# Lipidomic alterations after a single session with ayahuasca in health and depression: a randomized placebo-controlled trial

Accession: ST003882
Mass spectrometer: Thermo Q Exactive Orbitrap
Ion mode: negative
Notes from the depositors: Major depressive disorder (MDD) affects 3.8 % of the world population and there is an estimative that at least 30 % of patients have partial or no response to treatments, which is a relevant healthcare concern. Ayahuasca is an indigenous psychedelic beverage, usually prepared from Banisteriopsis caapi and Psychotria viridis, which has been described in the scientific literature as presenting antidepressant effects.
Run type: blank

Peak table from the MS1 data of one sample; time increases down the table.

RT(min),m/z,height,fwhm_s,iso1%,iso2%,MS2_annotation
10.66,663.3196,2.9e6,24,53,63,
10.66,747.3310,1.5e6,23,-,-,
10.66,396.9308,1.2e6,49,-,-,
10.66,692.3373,8.4e5,21,-,-,
10.66,358.9459,6.5e5,42,-,-,
10.66,451.4522,6.2e5,14,44,-,
10.66,255.9490,4.5e5,14,-,-,
10.66,581.4342,3.9e5,6,-,-,
10.67,605.4797,2.3e6,6,47,16,
10.67,300.0095,1.3e6,103,-,-,
10.67,418.9132,7.0e5,46,-,-,
10.67,551.3630,4.8e5,26,-,-,
10.67,478.9338,4.7e5,41,-,-,
10.67,238.9895,4.5e5,62,-,-,
10.67,520.2420,4.0e5,41,-,-,
10.67,608.4540,4.0e5,4,-,-,
10.70,688.3657,4.8e6,23,51,16,
10.70,627.3422,2.9e6,26,54,32,
10.70,274.9718,1.4e6,50,-,-,
10.70,748.3323,8.4e5,16,58,-,
10.70,668.6032,5.4e5,19,-,-,
10.70,611.3652,5.3e5,20,-,-,
10.70,667.3166,4.5e5,20,-,-,
10.70,725.2846,4.1e5,21,-,-,
10.71,633.6194,1.1e6,11,46,-,
10.71,723.2862,6.5e5,20,-,-,
10.71,465.4674,6.1e5,13,-,-,
10.71,141.0108,4.2e5,5,-,-,
10.71,838.3275,4.1e5,23,-,-,
10.72,434.9321,9.8e5,51,-,-,
10.72,228.0403,6.0e5,138,-,-,
10.73,352.9291,2.4e6,54,13,-,
10.73,395.3896,8.8e5,8,33,-,
10.73,448.9971,5.4e5,22,-,-,
10.74,565.3782,2.2e6,31,-,-,
10.74,568.3529,4.3e5,27,-,-,
10.74,705.6763,4.0e5,12,-,-,
10.75,574.9657,5.1e5,39,-,-,
10.75,819.5955,4.6e5,38,-,-,
10.76,250.9815,7.1e5,41,-,-,
10.76,837.3265,5.2e5,22,-,-,
10.78,217.0391,9.6e5,75,-,-,
10.78,400.9986,8.4e5,52,29,-,
10.78,239.0596,6.8e5,107,-,-,
10.79,353.0137,6.9e5,69,-,-,
10.80,299.0062,1.3e7,132,-,-,
10.80,381.0092,5.4e6,117,14,-,
10.80,305.0232,2.7e6,103,-,-,
10.80,463.0125,1.9e6,104,-,-,
10.80,456.9955,1.8e6,112,-,-,
10.80,217.0131,5.7e5,4,-,-,
10.81,215.0050,2.4e6,60,-,-,
10.81,137.0275,8.5e5,23,-,-,
10.81,516.9352,5.1e5,45,-,-,
10.82,216.9919,5.7e5,35,-,-,
10.86,416.9759,5.1e5,44,-,-,
10.86,141.0111,4.6e5,14,-,-,
10.86,610.3881,4.4e5,19,-,-,
10.87,387.0262,1.2e6,96,-,-,
10.87,409.4050,6.6e5,18,-,-,
10.87,356.9749,4.8e5,61,-,-,
10.88,223.0200,3.5e6,110,-,-,
10.88,299.0808,1.9e6,117,17,-,
10.90,507.5145,8.7e5,11,-,-,
10.90,141.0227,4.4e5,21,-,-,
10.91,675.6661,1.0e6,11,-,-,
10.91,538.9986,7.1e5,107,-,-,
10.93,219.0070,1.1e6,90,-,-,
10.93,493.4991,7.9e5,11,-,-,
10.94,351.2209,4.4e5,56,-,-,
10.95,747.7228,3.9e5,10,-,-,
10.98,676.6694,5.6e5,12,-,-,
10.98,655.5522,5.2e5,4,-,-,
10.99,654.5799,5.4e5,5,-,-,
10.99,627.5598,4.2e5,6,64,-,
11.00,651.6049,1.4e6,6,46,-,C40H79N2O4-
11.00,423.4210,7.5e5,8,30,-,
11.00,949.8546,5.4e5,5,71,-,
11.01,609.3863,9.0e5,21,-,-,
11.04,789.7697,3.9e5,7,47,-,
11.05,717.7133,8.5e5,10,62,-,
11.06,302.9991,3.9e5,91,-,-,
11.07,535.5458,7.6e5,10,50,-,
11.09,379.2525,7.3e5,62,-,-,
11.09,297.0080,3.9e5,65,-,-,
11.10,1003.5524,3.9e5,17,-,-,
11.12,389.2733,1.2e6,6,-,-,
11.12,773.5973,6.4e5,6,67,-,
11.13,549.5615,8.4e5,10,42,-,
11.13,1040.5312,6.0e5,13,-,-,
11.13,749.5526,5.6e5,5,-,-,
11.13,913.5565,5.2e5,18,69,-,
11.14,936.5956,6.0e5,15,-,-,
11.14,909.5636,4.6e5,13,-,-,
11.14,141.0111,4.2e5,23,-,-,
11.17,136.9912,1.1e6,119,-,-,
11.17,1041.5290,5.3e5,16,-,-,
11.18,858.5668,1.2e6,15,-,-,
11.18,198.0481,5.8e5,89,-,-,
11.19,759.7601,8.4e5,8,-,-,
11.19,1039.5291,6.5e5,14,-,-,
11.19,867.6070,4.9e5,17,-,-,
11.19,1004.5557,4.0e5,11,61,-,
11.20,853.5906,1.1e7,15,63,33,
11.20,829.5466,5.6e6,14,59,55,
11.20,793.5673,1.4e6,15,79,33,
11.20,577.5930,7.7e5,7,59,-,
11.20,701.5939,5.2e5,14,-,-,
11.20,839.5744,4.3e5,14,-,-,
11.22,856.5610,4.0e6,14,65,-,
11.22,903.5850,1.5e6,14,-,-,
11.22,907.5623,1.2e6,15,66,-,
11.22,935.5942,9.8e5,14,-,-,
11.22,979.5599,7.5e5,6,74,90,
11.22,961.5524,5.6e5,14,-,-,
11.22,896.6394,5.6e5,13,-,-,
11.22,859.5678,5.2e5,11,-,-,
11.22,1042.5296,4.8e5,17,-,-,
11.22,1006.5832,4.8e5,5,98,62,
11.22,875.5707,4.6e5,13,-,-,
11.23,925.5768,4.2e5,17,65,-,
11.24,985.5974,9.7e5,13,76,49,
11.24,591.6084,8.3e5,8,40,-,
11.25,197.0487,1.3e7,133,-,-,
11.25,137.0275,9.7e5,30,-,-,
11.27,716.5887,8.3e5,18,-,-,
11.27,216.9940,4.9e5,7,-,-,
11.27,801.8070,4.6e5,10,-,-,
11.27,366.2707,4.2e5,27,-,-,
11.27,158.1267,4.0e5,151,-,-,
11.29,895.6379,7.4e5,14,-,-,
11.30,761.5979,1.8e6,21,-,-,
11.32,843.8539,4.6e5,11,68,-,
11.32,717.5906,4.5e5,14,-,-,
11.33,751.5689,1.0e7,15,54,50,
11.33,925.6305,4.9e6,16,73,39,
11.33,901.5860,2.1e6,14,64,-,
11.33,762.5997,1.3e6,20,40,21,
11.33,865.6066,1.1e6,13,67,-,
11.33,857.6155,9.2e5,13,72,31,
11.33,633.6558,6.8e5,9,50,-,
11.33,619.6399,6.5e5,7,44,-,
11.35,775.6132,6.8e7,17,62,25,
11.35,778.5876,1.5e7,18,64,25,
11.35,715.5858,1.8e6,16,-,-,
11.35,421.2028,6.2e5,119,-,-,
11.35,806.6183,5.2e5,16,-,-,
11.36,829.5850,2.2e6,12,50,23,
11.36,928.5994,2.1e6,13,72,42,
11.36,803.6446,1.7e6,18,70,29,
11.36,755.5691,9.7e5,13,35,-,
11.36,659.5502,8.0e5,113,-,-,
11.36,979.6025,7.5e5,6,65,35,
11.36,904.5858,7.1e5,12,57,-,
11.36,799.5534,6.1e5,12,55,-,
11.36,545.0154,5.7e5,98,-,-,
11.36,841.5904,5.5e5,12,-,-,
11.37,199.0455,4.5e5,70,-,-,
11.37,849.6313,4.0e5,21,-,-,
11.39,216.9945,4.4e5,7,-,-,
11.42,661.6867,4.4e5,10,61,-,
11.44,675.7028,4.4e5,8,61,-,
11.45,699.6151,4.7e5,21,58,-,
11.54,198.0522,6.9e5,99,-,-,
11.55,393.2678,8.0e5,100,27,-,
11.59,356.9648,8.4e5,95,-,-,
11.62,438.9672,5.0e5,34,-,-,
11.63,337.2361,1.4e6,127,22,-,
11.63,413.2208,4.6e5,87,-,-,
11.64,287.1502,4.0e5,87,-,-,
11.66,137.0275,7.7e5,34,-,-,
11.70,403.2338,4.9e5,50,-,-,
11.70,213.1134,3.9e5,92,-,-,
11.72,365.2671,1.7e6,141,-,-,
11.72,421.2994,8.9e5,108,-,-,
11.76,345.1555,5.9e5,85,-,-,
11.78,241.1083,9.3e5,102,-,-,
11.78,301.1656,5.3e5,92,-,-,
11.80,683.5949,8.5e5,70,-,-,
11.80,361.1871,4.1e5,76,-,-,
11.82,185.0819,6.6e5,99,-,-,
11.84,465.4310,4.9e5,73,-,-,
11.85,401.2182,5.5e5,99,-,-,
11.85,389.1820,5.3e5,79,-,-,
11.85,381.2624,4.2e5,96,-,-,
11.85,475.2550,4.1e5,83,-,-,
11.85,399.2387,4.0e5,86,-,-,
11.86,423.3844,6.2e5,88,-,-,
11.86,415.2338,6.1e5,60,-,-,
11.87,284.2677,3.5e6,117,-,-,
11.87,269.2487,1.7e6,95,-,-,
11.87,293.1760,1.6e6,110,-,-,
11.87,407.1868,1.1e6,114,29,-,
11.87,373.1868,7.7e5,100,-,-,
11.87,299.1497,7.7e5,113,-,-,
11.87,387.2026,6.0e5,86,-,-,
11.87,345.1919,4.0e5,72,-,-,
11.87,343.1762,4.0e5,80,-,-,
11.88,228.2049,5.1e5,85,-,-,
11.88,684.5975,4.1e5,47,-,-,
11.88,411.3481,3.9e5,68,-,-,
11.90,241.2173,2.6e6,114,-,-,C15H29O2-
11.90,297.2799,6.3e5,85,-,-,
11.90,375.1663,5.0e5,83,-,-,
11.90,178.1238,4.9e5,50,-,-,
11.90,473.2773,3.9e5,54,-,-,
11.91,255.2330,1.6e7,123,-,-,
11.91,327.2540,6.3e5,102,-,-,
11.91,187.0976,4.7e5,51,-,-,
11.91,417.3224,4.2e5,85,-,-,
11.91,325.2384,4.1e5,71,-,-,
11.91,433.2083,4.0e5,70,-,-,
11.92,317.1968,4.6e5,86,-,-,
11.93,363.2028,4.6e5,67,-,-,
11.93,285.1345,3.9e5,97,-,-,
11.93,489.2705,3.9e5,32,-,-,
11.94,283.2643,1.9e7,122,-,-,
11.94,243.1238,8.2e5,99,-,-,
11.94,257.1396,8.0e5,96,-,-,
11.94,331.1399,6.1e5,116,-,-,
11.94,375.2027,5.0e5,76,-,-,
11.94,113.0609,4.7e5,106,-,-,
11.94,459.2603,4.3e5,60,-,-,
11.96,357.1919,6.1e5,94,-,-,
11.96,225.1135,5.7e5,87,-,-,
11.96,242.2207,5.3e5,79,-,-,
11.96,415.1974,4.6e5,53,-,-,
11.97,271.1189,7.0e5,96,-,-,
11.98,381.3374,8.2e5,96,-,-,
11.98,403.1972,5.4e5,84,-,-,
11.98,186.1136,5.1e5,122,-,-,
11.99,137.0274,6.3e5,6,-,-,
11.99,144.0454,6.2e5,124,-,-,
11.99,253.2174,4.8e5,83,-,-,
12.00,285.2072,6.3e5,98,-,-,
12.00,241.1446,6.1e5,97,-,-,
12.02,185.1547,8.7e5,131,-,-,
12.02,329.1606,7.1e5,109,-,-,
12.03,171.1027,1.6e6,125,-,-,C9H15O3-
12.03,299.1864,4.8e5,84,-,-,
12.03,371.1712,4.5e5,99,-,-,
12.03,227.1290,4.3e5,123,-,-,
12.03,347.1712,4.2e5,120,-,-,
12.04,359.1713,6.9e5,86,-,-,
12.04,199.0977,6.7e5,104,-,-,
12.04,271.2281,6.3e5,90,-,-,
12.04,359.2076,4.5e5,65,-,-,
12.04,241.1809,4.0e5,92,-,-,
12.05,227.2017,3.3e6,108,-,-,C14H27O2-
12.05,199.1704,1.9e6,130,-,-,C12H23O2-
12.05,281.2487,9.6e5,106,27,-,
12.05,417.2124,9.6e5,107,-,-,
12.05,155.0713,7.9e5,133,-,-,
12.05,275.1502,5.5e5,96,-,-,
12.05,239.1289,4.1e5,97,-,-,
12.06,312.1721,2.5e6,114,-,-,
12.06,297.2435,2.0e6,104,25,-,
12.06,257.1032,4.9e5,122,-,-,
12.06,311.2955,4.9e5,84,-,-,
12.06,445.2441,4.8e5,93,-,-,
12.06,339.3267,4.4e5,68,-,-,
12.06,345.2283,4.1e5,78,-,-,
12.08,273.1345,9.1e5,112,-,-,
12.08,137.0274,7.3e5,7,-,-,
12.09,299.2592,3.0e6,111,-,-,
12.09,269.2123,8.7e5,90,-,-,
12.09,226.1450,5.7e5,88,-,-,
12.10,315.1451,6.7e5,114,-,-,
12.11,213.1861,1.3e6,94,-,-,
12.11,259.1552,6.5e5,81,-,-,
12.11,431.2286,5.6e5,103,-,-,
12.12,333.1556,5.8e5,92,-,-,
12.12,319.1762,3.9e5,61,-,-,
12.14,256.2364,2.7e6,122,-,-,
12.14,213.1497,1.7e6,102,-,-,
12.14,229.1080,6.1e5,90,-,-,
12.14,331.1763,5.5e5,103,-,-,
12.14,227.1654,5.0e5,87,-,-,
12.14,361.2234,4.1e5,78,-,-,
12.14,285.2709,4.0e5,71,-,-,
12.15,339.2903,1.0e6,98,-,-,
12.15,227.0925,4.2e5,112,-,-,
12.18,243.1601,5.4e5,104,-,-,
12.20,461.2395,4.2e5,62,-,-,
12.22,317.1605,7.9e5,122,-,-,
12.23,379.1552,6.2e5,101,-,-,
12.24,255.1239,4.5e5,104,-,-,
12.24,305.1607,4.5e5,68,-,-,
12.24,257.2123,3.9e5,74,-,-,
12.26,300.2625,6.2e5,97,-,-,
12.26,229.1444,4.5e5,127,-,-,
12.27,185.1183,5.5e5,99,-,-,
12.27,325.3112,5.0e5,67,-,-,
12.29,369.3010,5.8e5,84,-,-,
12.29,192.1394,4.4e5,82,-,-,
12.29,371.2076,3.9e5,88,-,-,
12.32,341.1959,6.0e5,91,-,-,
12.32,287.1138,4.0e5,73,-,-,
12.33,124.9914,1.1e7,76,-,-,
12.35,202.0293,4.2e5,10,-,-,
12.36,201.1133,8.8e5,105,-,-,C10H17O4-
12.36,429.2129,3.9e5,87,-,-,
12.38,215.0925,9.7e5,117,-,-,
12.39,217.1081,6.6e5,104,-,-,
12.40,279.0392,9.3e5,129,-,-,
12.40,405.2678,5.6e5,89,-,-,
12.41,311.1687,1.4e7,121,-,-,C17H27O3S-
12.41,325.1843,1.4e7,120,-,-,C18H29O3S-
12.41,339.1998,7.8e6,118,-,-,
12.41,389.2183,4.4e5,78,-,-,
12.41,305.1758,4.1e5,75,-,-,
12.42,124.9914,1.1e7,7,-,-,
12.42,393.1712,1.2e6,130,-,-,
12.42,313.1650,9.9e5,117,23,-,
12.42,201.0769,4.9e5,123,-,-,
12.44,207.0121,1.9e6,118,-,-,
12.44,212.1292,4.3e5,74,-,-,
12.44,315.1810,3.9e5,102,-,-,
12.45,327.1803,8.7e5,109,-,-,
12.45,173.1182,4.3e5,113,-,-,
12.45,441.0178,4.0e5,44,-,-,
12.46,143.0713,7.7e5,120,-,-,
12.46,301.1294,4.0e5,107,-,-,
12.47,242.1762,5.1e5,106,-,-,
12.49,326.1877,2.9e6,112,-,-,
12.52,129.0557,1.0e6,127,-,-,C6H9O3-
12.52,126.9872,5.8e5,96,-,-,
12.52,215.1289,4.3e5,108,-,-,
12.52,289.1294,4.3e5,106,-,-,
12.53,155.1077,3.9e5,84,-,-,
12.55,297.1530,5.8e6,112,-,-,
12.55,112.9856,4.7e6,126,-,-,C2F3O2-
12.56,124.9914,1.1e7,18,-,-,
12.56,340.2031,1.6e6,107,-,-,
12.56,686.5690,5.1e5,88,-,-,
12.58,265.1481,2.2e6,108,-,-,C12H25O4S-
12.58,185.0278,1.7e6,105,13,-,C8H9O3S-
12.63,298.1565,1.0e6,110,-,-,
12.72,139.0070,1.4e6,110,-,-,C3H7O4S-
12.72,248.0800,6.4e5,95,-,-,
12.81,353.1374,4.8e5,70,-,-,
12.82,351.1216,3.9e5,23,-,-,
12.84,259.1188,5.6e5,99,-,-,
12.85,497.1674,4.9e5,50,-,-,
12.85,307.0955,4.1e5,24,-,-,
12.92,409.1635,4.2e5,97,-,-,
12.92,222.9520,4.0e5,39,-,-,
12.97,365.1373,4.8e5,81,-,-,
12.98,129.0194,6.2e5,55,-,-,
12.98,171.8887,5.1e5,21,-,-,
12.98,137.0275,4.4e5,9,-,-,
13.00,239.0961,1.1e6,95,-,-,
13.00,168.9141,8.0e5,32,-,-,
13.00,204.0000,6.5e5,48,-,-,
13.01,182.9300,1.3e6,16,-,-,
13.01,184.9273,6.3e5,15,-,-,
13.01,198.9077,6.2e5,14,-,-,
13.03,483.3099,9.9e5,28,32,41,
13.04,209.9490,1.5e7,16,13,13,
13.04,273.0982,7.3e5,14,-,-,
13.08,225.9266,1.1e6,16,-,-,
13.08,195.9331,9.4e5,35,-,-,
13.08,188.0353,6.3e5,14,-,-,
13.08,510.3286,5.5e5,40,-,-,
13.08,514.3047,4.4e5,24,-,-,
13.10,115.9207,1.3e6,77,-,-,
13.11,441.2631,9.8e6,22,-,-,
13.11,443.2595,3.7e6,24,32,6,
13.11,513.3022,1.1e6,23,-,-,
13.11,137.0275,6.0e5,8,-,-,
13.12,468.2818,5.6e6,22,29,7,
13.12,353.0137,1.3e6,23,-,-,
13.12,202.9969,9.7e5,24,-,-,
13.12,355.0105,6.5e5,21,-,-,
13.13,170.9112,5.4e5,31,-,-,
13.15,269.0884,1.2e6,78,-,-,
13.17,442.2655,2.7e6,22,-,-,
13.17,540.3214,8.8e5,29,-,-,
13.17,591.2799,4.2e5,21,-,-,
13.18,538.3490,1.1e6,20,-,-,
13.18,245.1030,8.7e5,21,-,-,C11H17O6-
13.18,493.3387,3.9e5,27,-,-,
13.19,465.3074,2.2e7,23,28,5,
13.19,362.9818,9.7e5,12,-,-,
13.19,280.9794,7.6e5,14,-,-,
13.19,515.2999,4.4e5,26,-,-,
13.21,158.9754,1.6e6,78,-,-,
13.21,159.0662,1.3e6,101,-,-,
13.21,121.9441,9.7e5,31,-,-,
13.21,444.9848,4.5e5,14,-,-,
13.21,332.9204,4.0e5,21,-,-,
13.22,438.9677,1.3e6,19,15,-,
13.22,405.2862,7.3e5,19,-,-,
13.22,390.0008,5.2e5,13,-,-,
13.22,116.9286,4.0e5,48,-,-,
13.23,359.9393,3.9e5,24,-,-,
13.24,119.9470,2.7e6,29,-,-,
13.24,157.0505,1.8e6,16,-,-,
13.24,469.0292,7.8e5,12,-,-,
13.24,143.0211,6.5e5,30,-,-,
